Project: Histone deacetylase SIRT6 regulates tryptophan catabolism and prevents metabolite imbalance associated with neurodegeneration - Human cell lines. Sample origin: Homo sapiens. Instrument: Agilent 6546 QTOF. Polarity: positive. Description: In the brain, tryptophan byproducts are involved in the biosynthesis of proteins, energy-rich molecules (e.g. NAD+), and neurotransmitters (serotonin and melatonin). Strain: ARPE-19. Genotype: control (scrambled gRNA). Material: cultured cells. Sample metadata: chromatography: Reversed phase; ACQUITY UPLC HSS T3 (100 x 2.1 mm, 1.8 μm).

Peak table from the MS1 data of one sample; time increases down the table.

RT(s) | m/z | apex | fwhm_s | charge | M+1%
472 | 475.324 | 4.3e4 | 5 | - | -
472 | 584.701 | 4.0e4 | 6 | - | -
472 | 584.500 | 4.0e4 | 6 | - | -
472 | 167.012 | 2.7e4 | 54 | - | -
472 | 65.013 | 2.4e4 | 50 | - | -
472 | 584.299 | 2.2e4 | 6 | - | -
472 | 584.901 | 1.9e4 | 6 | - | -
473 | 162.112 | 3.4e4 | 50 | - | -
473 | 570.348 | 3.1e4 | 5 | - | -
473 | 91.505 | 2.8e4 | 51 | - | -
473 | 126.022 | 2.2e4 | 50 | - | -
473 | 730.374 | 2.2e4 | 5 | - | -
473 | 423.497 | 1.8e4 | 5 | - | -
473 | 253.141 | 1.8e4 | 10 | - | -
475 | 174.112 | 1.1e5 | 5 | 1 | 12
475 | 199.094 | 7.8e4 | 10 | - | -
475 | 197.078 | 3.8e4 | 5 | - | -
475 | 80.948 | 2.9e4 | 21 | - | -
475 | 120.065 | 2.1e4 | 56 | - | -
476 | 818.745 | 3.7e4 | 8 | - | -
476 | 682.540 | 3.0e4 | 6 | 3 | 143
477 | 819.147 | 1.5e5 | 8 | - | -
477 | 909.937 | 1.3e5 | 15 | - | -
477 | 818.946 | 1.3e5 | 8 | 2 | 49
477 | 744.679 | 1.3e5 | 8 | - | -
477 | 279.170 | 1.3e5 | 8 | 1 | 19
477 | 819.247 | 1.2e5 | 8 | - | -
477 | 909.828 | 1.2e5 | 9 | - | -
477 | 744.771 | 1.1e5 | 8 | - | -
477 | 868.367 | 1.0e5 | 6 | 2 | 78
477 | 744.862 | 9.7e4 | 8 | - | -
477 | 744.588 | 9.5e4 | 8 | - | -
477 | 818.846 | 9.1e4 | 8 | 2 | 105
477 | 909.716 | 8.2e4 | 8 | 3 | 153
477 | 910.273 | 7.8e4 | 8 | - | -
477 | 744.953 | 7.5e4 | 9 | - | -
477 | 744.497 | 7.1e4 | 8 | - | -
477 | 745.044 | 6.4e4 | 8 | - | -
477 | 682.790 | 5.1e4 | 8 | - | -
477 | 879.357 | 4.9e4 | 5 | 2 | 99
477 | 682.706 | 4.3e4 | 8 | - | -
477 | 819.547 | 4.0e4 | 6 | - | -
477 | 909.607 | 3.7e4 | 8 | - | -
477 | 682.623 | 3.7e4 | 6 | 3 | 66
477 | 272.128 | 3.7e4 | 5 | - | -
477 | 745.134 | 3.3e4 | 6 | - | -
477 | 910.497 | 3.3e4 | 8 | - | -
477 | 744.406 | 3.2e4 | 6 | - | -
477 | 824.848 | 2.5e4 | 5 | - | -
477 | 821.343 | 2.3e4 | 6 | - | -
477 | 824.747 | 2.3e4 | 6 | - | -
477 | 819.648 | 2.1e4 | 6 | - | -
477 | 916.385 | 2.0e4 | 5 | - | -
477 | 400.246 | 2.0e4 | 9 | - | -
477 | 824.948 | 2.0e4 | 5 | - | -
477 | 821.244 | 2.0e4 | 5 | - | -
477 | 749.863 | 2.0e4 | 5 | - | -
477 | 912.380 | 1.9e4 | 5 | - | -
477 | 750.045 | 1.8e4 | 5 | - | -
477 | 912.272 | 1.8e4 | 5 | 3 | 95
477 | 912.492 | 1.7e4 | 5 | - | -
478 | 712.151 | 1.4e5 | 10 | - | -
478 | 712.222 | 1.2e5 | 10 | - | -
478 | 830.842 | 1.2e5 | 10 | - | -
478 | 996.207 | 1.1e5 | 10 | 2 | 116
478 | 210.110 | 1.0e5 | 6 | - | -
478 | 830.256 | 9.9e4 | 10 | 2 | 162
478 | 779.609 | 9.8e4 | 8 | - | -
478 | 857.469 | 9.8e4 | 8 | - | -
478 | 779.518 | 9.7e4 | 8 | - | -
478 | 857.369 | 9.6e4 | 8 | - | -
478 | 857.570 | 9.5e4 | 8 | - | -
478 | 906.281 | 9.5e4 | 9 | - | -
478 | 779.700 | 8.8e4 | 8 | - | -
478 | 830.925 | 8.7e4 | 10 | - | -
478 | 779.427 | 8.2e4 | 8 | - | -
478 | 664.608 | 8.1e4 | 9 | - | -
478 | 769.242 | 8.0e4 | 8 | - | -
478 | 952.631 | 8.0e4 | 9 | - | -
478 | 952.520 | 8.0e4 | 9 | - | -
478 | 857.268 | 7.9e4 | 8 | 2 | 55
478 | 714.642 | 7.6e4 | 8 | - | -
478 | 664.741 | 7.4e4 | 9 | - | -
478 | 664.674 | 7.4e4 | 10 | - | -
478 | 769.151 | 7.3e4 | 8 | - | -
478 | 664.541 | 7.2e4 | 9 | - | -
478 | 905.642 | 7.1e4 | 10 | - | -
478 | 779.792 | 7.1e4 | 8 | - | -
478 | 714.725 | 7.1e4 | 8 | - | -
478 | 711.793 | 6.5e4 | 10 | 2 | 122
478 | 846.065 | 6.3e4 | 8 | - | -
478 | 952.405 | 6.2e4 | 26 | 3 | 119
478 | 714.559 | 6.1e4 | 8 | 3 | 82
478 | 779.334 | 6.0e4 | 8 | - | -
478 | 952.854 | 5.9e4 | 9 | - | -
478 | 846.165 | 5.6e4 | 8 | - | -
478 | 769.332 | 5.4e4 | 9 | - | -
478 | 845.964 | 5.4e4 | 9 | - | -
478 | 769.060 | 5.3e4 | 8 | - | -
478 | 705.138 | 5.1e4 | 9 | - | -
478 | 779.882 | 5.1e4 | 8 | - | -
478 | 705.222 | 4.8e4 | 8 | - | -
478 | 845.865 | 4.7e4 | 8 | 2 | 62
478 | 857.169 | 4.5e4 | 8 | 2 | 139
478 | 939.848 | 4.4e4 | 8 | - | -
478 | 939.960 | 4.4e4 | 8 | - | -
478 | 188.128 | 4.2e4 | 5 | - | -
478 | 769.424 | 4.1e4 | 6 | - | -
478 | 705.055 | 4.1e4 | 6 | 3 | 74
478 | 939.737 | 4.0e4 | 6 | 3 | 89
478 | 714.475 | 3.9e4 | 6 | 3 | 161
478 | 905.551 | 3.6e4 | 9 | - | -
478 | 712.437 | 3.6e4 | 6 | - | -
478 | 769.515 | 3.6e4 | 8 | - | -
478 | 767.239 | 3.5e4 | 6 | 1 | 53
478 | 952.963 | 3.4e4 | 9 | - | -
478 | 711.722 | 3.4e4 | 9 | - | -
478 | 714.977 | 3.2e4 | 5 | - | -
478 | 779.974 | 3.2e4 | 6 | - | -
478 | 845.763 | 3.2e4 | 5 | 2 | 118
478 | 768.468 | 3.1e4 | 8 | 2 | 146
478 | 857.870 | 2.9e4 | 5 | - | -
478 | 832.256 | 2.9e4 | 5 | 3 | 83
478 | 940.182 | 2.9e4 | 6 | - | -
478 | 704.971 | 2.8e4 | 5 | 3 | 187
478 | 225.109 | 2.7e4 | 5 | - | -
478 | 768.314 | 2.7e4 | 6 | - | -
478 | 664.943 | 2.6e4 | 6 | - | -
478 | 857.068 | 2.6e4 | 5 | - | -
478 | 779.245 | 2.6e4 | 5 | - | -
478 | 768.390 | 2.5e4 | 6 | - | -
478 | 832.339 | 2.4e4 | 6 | - | -
478 | 712.509 | 2.3e4 | 5 | - | -
478 | 659.825 | 2.3e4 | 5 | - | -
478 | 768.543 | 2.3e4 | 5 | - | -
478 | 623.070 | 2.1e4 | 5 | - | -
478 | 916.162 | 2.0e4 | 5 | 3 | 98
478 | 749.955 | 2.0e4 | 5 | - | -
478 | 916.275 | 1.9e4 | 5 | - | -
478 | 832.173 | 1.9e4 | 6 | 3 | 135
480 | 712.079 | 1.6e5 | 10 | - | -
480 | 711.936 | 1.5e5 | 10 | - | -
480 | 906.098 | 1.5e5 | 9 | - | -
480 | 996.307 | 1.5e5 | 11 | 2 | 61
480 | 996.607 | 1.4e5 | 11 | - | -
480 | 767.008 | 1.3e5 | 10 | - | -
480 | 906.190 | 1.2e5 | 10 | - | -
480 | 905.734 | 1.2e5 | 10 | - | -
480 | 711.865 | 1.2e5 | 10 | 2 | 52
480 | 766.469 | 9.9e4 | 11 | - | -
480 | 767.085 | 8.1e4 | 10 | 1 | 20
480 | 996.107 | 6.9e4 | 11 | 1 | 36
480 | 996.908 | 6.6e4 | 9 | - | -
480 | 906.371 | 5.9e4 | 13 | - | -
480 | 664.474 | 5.6e4 | 9 | 3 | 101
480 | 767.162 | 5.4e4 | 10 | 1 | 32
480 | 803.845 | 4.9e4 | 5 | - | -
480 | 830.173 | 4.9e4 | 10 | - | -
480 | 766.392 | 4.8e4 | 9 | - | -
480 | 906.462 | 3.5e4 | 10 | - | -
480 | 997.008 | 3.3e4 | 10 | - | -
480 | 996.005 | 3.3e4 | 11 | - | -
480 | 664.408 | 3.1e4 | 8 | - | -
480 | 768.621 | 2.6e4 | 5 | - | -
480 | 908.005 | 2.6e4 | 5 | - | -
480 | 907.822 | 2.0e4 | 5 | - | -
481 | 761.192 | 7.3e4 | 6 | - | -
481 | 664.875 | 3.5e4 | 9 | - | -
481 | 907.914 | 2.2e4 | 6 | - | -
482 | 910.164 | 1.6e5 | 15 | - | -
482 | 845.083 | 1.5e5 | 11 | - | -
482 | 788.878 | 1.5e5 | 10 | - | -
482 | 788.945 | 1.5e5 | 10 | - | -
482 | 845.368 | 1.5e5 | 10 | - | -
482 | 789.011 | 1.4e5 | 11 | - | -
482 | 788.811 | 1.3e5 | 11 | 3 | 75
482 | 845.011 | 1.1e5 | 10 | 2 | 77
482 | 910.394 | 1.0e5 | 13 | - | -
482 | 788.744 | 9.4e4 | 10 | 3 | 122
482 | 739.699 | 8.8e4 | 10 | - | -
482 | 739.636 | 8.6e4 | 11 | - | -
482 | 739.761 | 7.4e4 | 11 | - | -
482 | 910.555 | 7.3e4 | 21 | - | -
482 | 789.212 | 7.2e4 | 10 | - | -
482 | 739.823 | 6.9e4 | 10 | - | -
482 | 788.677 | 5.3e4 | 10 | - | -
482 | 739.511 | 5.0e4 | 11 | 2 | 49
482 | 696.247 | 4.2e4 | 11 | - | -
482 | 696.305 | 4.1e4 | 11 | - | -
482 | 790.410 | 4.1e4 | 9 | - | -
482 | 696.187 | 3.8e4 | 11 | - | -
482 | 845.657 | 3.7e4 | 13 | - | -
482 | 846.652 | 3.4e4 | 9 | - | -
482 | 696.129 | 3.4e4 | 11 | - | -
482 | 790.344 | 3.3e4 | 9 | - | -
482 | 696.364 | 3.2e4 | 10 | - | -
482 | 739.448 | 3.1e4 | 9 | 2 | 131
482 | 844.868 | 3.0e4 | 11 | - | -
482 | 789.344 | 3.0e4 | 10 | - | -
482 | 950.946 | 3.0e4 | 13 | - | -
482 | 912.000 | 2.9e4 | 19 | - | -
482 | 790.476 | 2.9e4 | 10 | - | -
482 | 696.069 | 2.8e4 | 8 | - | -
482 | 951.005 | 2.8e4 | 10 | - | -
482 | 847.011 | 2.5e4 | 8 | - | -
482 | 913.470 | 2.3e4 | 25 | - | -
482 | 950.886 | 2.3e4 | 6 | - | -
482 | 951.064 | 2.2e4 | 9 | - | -
483 | 910.088 | 1.5e5 | 10 | - | -
483 | 910.242 | 1.4e5 | 10 | - | -
483 | 891.800 | 1.2e5 | 5 | 3 | 135
483 | 910.011 | 1.2e5 | 10 | - | -
483 | 845.440 | 1.1e5 | 11 | - | -
483 | 910.319 | 1.1e5 | 10 | - | -
483 | 985.845 | 8.9e4 | 11 | - | -
483 | 985.761 | 8.3e4 | 10 | 3 | 89
483 | 669.353 | 8.1e4 | 5 | - | -
483 | 739.573 | 7.9e4 | 10 | - | -
483 | 844.939 | 6.8e4 | 11 | - | -
483 | 845.583 | 6.4e4 | 9 | - | -
483 | 986.178 | 6.2e4 | 11 | - | -
483 | 985.677 | 5.5e4 | 11 | 3 | 155
483 | 669.102 | 5.5e4 | 5 | 2 | 107
483 | 911.777 | 5.4e4 | 21 | - | -
483 | 861.054 | 5.3e4 | 11 | - | -
483 | 739.887 | 5.2e4 | 10 | - | -
483 | 861.131 | 5.2e4 | 11 | - | -
483 | 909.855 | 5.1e4 | 10 | - | -
483 | 846.795 | 4.8e4 | 10 | - | -
483 | 911.859 | 4.7e4 | 23 | - | -
483 | 789.278 | 4.4e4 | 11 | 1 | 60
483 | 899.462 | 4.4e4 | 5 | - | -
483 | 846.868 | 4.2e4 | 10 | - | -
483 | 932.558 | 4.0e4 | 11 | - | -
483 | 860.899 | 4.0e4 | 13 | - | -
483 | 846.723 | 3.7e4 | 10 | - | -
483 | 985.594 | 3.5e4 | 10 | 3 | 270
483 | 846.939 | 3.3e4 | 10 | - | -
483 | 799.551 | 3.1e4 | 11 | - | -
483 | 911.940 | 3.0e4 | 20 | - | -
483 | 799.766 | 2.9e4 | 8 | - | -
483 | 860.822 | 2.6e4 | 6 | - | -
483 | 788.610 | 2.6e4 | 9 | - | -
483 | 912.086 | 2.4e4 | 10 | - | -
483 | 909.780 | 2.4e4 | 8 | - | -
483 | 950.826 | 2.1e4 | 6 | - | -
485 | 933.355 | 1.5e5 | 16 | 1 | 49
485 | 881.057 | 1.3e5 | 15 | 3 | 114
485 | 990.874 | 1.2e5 | 15 | 1 | 47
485 | 992.498 | 1.2e5 | 15 | 1 | 27
485 | 881.446 | 1.2e5 | 15 | 1 | 19
485 | 933.414 | 1.2e5 | 14 | 1 | 52
485 | 932.645 | 1.1e5 | 14 | 1 | 25
485 | 992.812 | 1.0e5 | 15 | 1 | 34
485 | 881.001 | 8.6e4 | 15 | 3 | 184
485 | 881.502 | 8.5e4 | 15 | 1 | 28
485 | 933.472 | 7.9e4 | 15 | 1 | 77
485 | 910.473 | 7.6e4 | 11 | - | -
485 | 238.045 | 7.4e4 | 6 | - | -
485 | 881.558 | 6.4e4 | 14 | - | -
485 | 993.125 | 5.5e4 | 15 | 1 | 67
485 | 934.530 | 5.2e4 | 14 | - | -
485 | 860.977 | 4.8e4 | 11 | - | -
485 | 993.188 | 4.7e4 | 14 | 2 | 73
485 | 834.897 | 4.7e4 | 14 | - | -
485 | 861.208 | 4.6e4 | 13 | - | -
485 | 993.251 | 4.4e4 | 11 | 2 | 83
485 | 934.588 | 4.0e4 | 14 | - | -
485 | 861.285 | 3.9e4 | 11 | - | -
485 | 934.707 | 3.7e4 | 13 | - | -
485 | 934.824 | 3.7e4 | 26 | - | -
485 | 934.763 | 3.6e4 | 18 | - | -
485 | 834.791 | 3.6e4 | 14 | - | -
485 | 835.055 | 3.4e4 | 13 | - | -
485 | 799.694 | 3.3e4 | 10 | - | -
485 | 861.362 | 3.2e4 | 9 | - | -
485 | 799.622 | 3.1e4 | 10 | - | -
485 | 934.890 | 3.0e4 | 29 | - | -
485 | 880.889 | 3.0e4 | 11 | - | -
485 | 932.472 | 2.8e4 | 9 | - | -
485 | 934.941 | 2.6e4 | 13 | - | -
485 | 913.551 | 2.5e4 | 16 | - | -
485 | 845.726 | 2.4e4 | 8 | - | -
485 | 861.439 | 2.3e4 | 6 | - | -
486 | 932.709 | 1.5e5 | 14 | - | -
486 | 992.561 | 1.4e5 | 15 | 1 | 17
486 | 991.752 | 1.3e5 | 16 | 1 | 94
486 | 991.814 | 8.5e4 | 15 | - | -
486 | 993.063 | 6.9e4 | 13 | 1 | 54
486 | 993.000 | 6.8e4 | 15 | 1 | 65
486 | 880.945 | 5.7e4 | 15 | - | -
486 | 834.948 | 5.1e4 | 13 | - | -
486 | 881.613 | 4.5e4 | 11 | - | -
486 | 834.843 | 3.7e4 | 15 | - | -
486 | 933.590 | 3.6e4 | 13 | - | -
486 | 953.127 | 3.1e4 | 21 | - | -
486 | 834.739 | 2.9e4 | 14 | - | -
486 | 696.424 | 2.4e4 | 9 | - | -
486 | 997.750 | 2.4e4 | 23 | - | -
486 | 835.108 | 2.3e4 | 13 | - | -
487 | 933.531 | 4.5e4 | 15 | - | -
487 | 835.002 | 3.7e4 | 14 | - | -
487 | 997.230 | 3.4e4 | 28 | 3 | 166
487 | 932.586 | 3.2e4 | 15 | - | -
487 | 911.555 | 2.5e4 | 25 | - | -
487 | 799.479 | 2.4e4 | 6 | - | -
488 | 997.422 | 6.6e4 | 25 | 1 | 37
488 | 997.612 | 5.0e4 | 25 | - | -
488 | 806.072 | 4.5e4 | 31 | 2 | 65
488 | 838.954 | 3.6e4 | 30 | - | -
488 | 992.249 | 3.3e4 | 16 | - | -
488 | 748.139 | 3.0e4 | 26 | - | -
488 | 992.186 | 2.9e4 | 14 | - | -
488 | 776.292 | 2.7e4 | 26 | - | -
488 | 953.218 | 2.6e4 | 26 | - | -
488 | 775.773 | 2.6e4 | 21 | - | -
488 | 698.597 | 2.1e4 | 23 | - | -
488 | 997.803 | 2.1e4 | 20 | - | -
490 | 805.764 | 1.2e5 | 33 | - | -
490 | 805.918 | 1.0e5 | 28 | - | -
490 | 748.425 | 6.8e4 | 26 | - | -
490 | 952.308 | 6.7e4 | 30 | - | -
490 | 997.468 | 6.2e4 | 29 | 1 | 37
490 | 911.691 | 4.6e4 | 26 | 1 | 47
490 | 838.274 | 4.1e4 | 30 | - | -
490 | 776.810 | 2.8e4 | 29 | - | -
490 | 997.183 | 2.6e4 | 19 | 3 | 221
490 | 873.952 | 2.5e4 | 24 | - | -
490 | 998.322 | 2.2e4 | 23 | - | -
490 | 912.730 | 2.1e4 | 28 | - | -
490 | 839.673 | 1.8e4 | 28 | - | -
491 | 226.105 | 1.3e5 | 9 | - | -
491 | 910.949 | 7.7e4 | 26 | - | -
491 | 748.246 | 6.9e4 | 30 | - | -
491 | 910.994 | 6.8e4 | 24 | - | -
491 | 872.702 | 6.6e4 | 26 | 3 | 134
491 | 748.175 | 5.1e4 | 21 | - | -
491 | 838.914 | 4.2e4 | 29 | 1 | 44
491 | 722.652 | 3.7e4 | 28 | - | -
491 | 839.713 | 2.4e4 | 14 | - | -
491 | 912.644 | 2.4e4 | 14 | - | -
491 | 698.563 | 2.3e4 | 19 | - | -
491 | 807.455 | 2.1e4 | 18 | - | -
491 | 874.659 | 2.1e4 | 25 | - | -
491 | 749.067 | 1.7e4 | 24 | - | -
492 | 272.131 | 1.4e5 | 5 | - | -
492 | 805.726 | 1.2e5 | 30 | 1 | 31
492 | 775.921 | 1.0e5 | 26 | 1 | 25
492 | 838.195 | 7.6e4 | 28 | - | -
492 | 910.602 | 6.0e4 | 30 | 1 | 46
492 | 838.235 | 5.7e4 | 30 | - | -
492 | 911.037 | 5.2e4 | 25 | - | -
492 | 776.218 | 5.1e4 | 28 | - | -
492 | 722.583 | 5.0e4 | 29 | - | -
492 | 805.610 | 5.0e4 | 26 | 2 | 62
492 | 873.161 | 4.7e4 | 25 | - | -
492 | 997.659 | 4.0e4 | 23 | - | -
492 | 872.660 | 4.0e4 | 29 | 3 | 243
492 | 776.773 | 3.0e4 | 29 | - | -
492 | 911.124 | 2.8e4 | 23 | - | -
492 | 722.721 | 2.8e4 | 25 | - | -
492 | 722.410 | 2.8e4 | 21 | - | -
492 | 997.701 | 2.7e4 | 14 | - | -
492 | 838.714 | 2.6e4 | 20 | - | -
492 | 806.494 | 2.4e4 | 24 | 1 | 82
492 | 998.510 | 2.4e4 | 36 | - | -
492 | 873.992 | 2.2e4 | 28 | - | -
492 | 874.701 | 2.2e4 | 21 | - | -
492 | 911.168 | 2.1e4 | 19 | - | -
492 | 952.532 | 2.1e4 | 28 | 2 | 121
492 | 806.188 | 2.0e4 | 10 | - | -
492 | 912.556 | 1.7e4 | 10 | - | -
493 | 838.034 | 1.4e5 | 31 | 1 | 22
493 | 837.994 | 1.3e5 | 34 | 1 | 25
493 | 805.841 | 1.3e5 | 30 | 1 | 19
493 | 775.995 | 1.2e5 | 31 | 1 | 20
493 | 776.033 | 1.1e5 | 29 | - | -
493 | 838.115 | 1.1e5 | 29 | 1 | 16
493 | 872.869 | 1.1e5 | 31 | 1 | 39
493 | 775.959 | 1.1e5 | 33 | 1 | 25
493 | 872.827 | 1.1e5 | 25 | 1 | 38
493 | 776.107 | 9.8e4 | 33 | - | -
493 | 910.689 | 9.5e4 | 33 | - | -
493 | 748.354 | 9.5e4 | 25 | - | -
493 | 952.083 | 8.4e4 | 28 | - | -
493 | 806.033 | 6.1e4 | 30 | - | -
493 | 748.210 | 5.9e4 | 29 | 1 | 27
493 | 837.794 | 5.2e4 | 29 | 1 | 66
493 | 997.323 | 5.1e4 | 25 | - | -
493 | 997.277 | 4.3e4 | 23 | - | -
493 | 911.081 | 3.9e4 | 26 | - | -
493 | 776.255 | 3.8e4 | 26 | - | -
493 | 722.445 | 3.8e4 | 21 | - | -
493 | 951.900 | 3.3e4 | 26 | - | -
493 | 838.314 | 3.1e4 | 33 | - | -
493 | 873.200 | 3.0e4 | 15 | 2 | 105
493 | 874.744 | 2.8e4 | 20 | - | -
493 | 806.533 | 2.7e4 | 24 | - | -
493 | 910.513 | 2.6e4 | 20 | 1 | 71
493 | 952.494 | 2.6e4 | 18 | 2 | 91
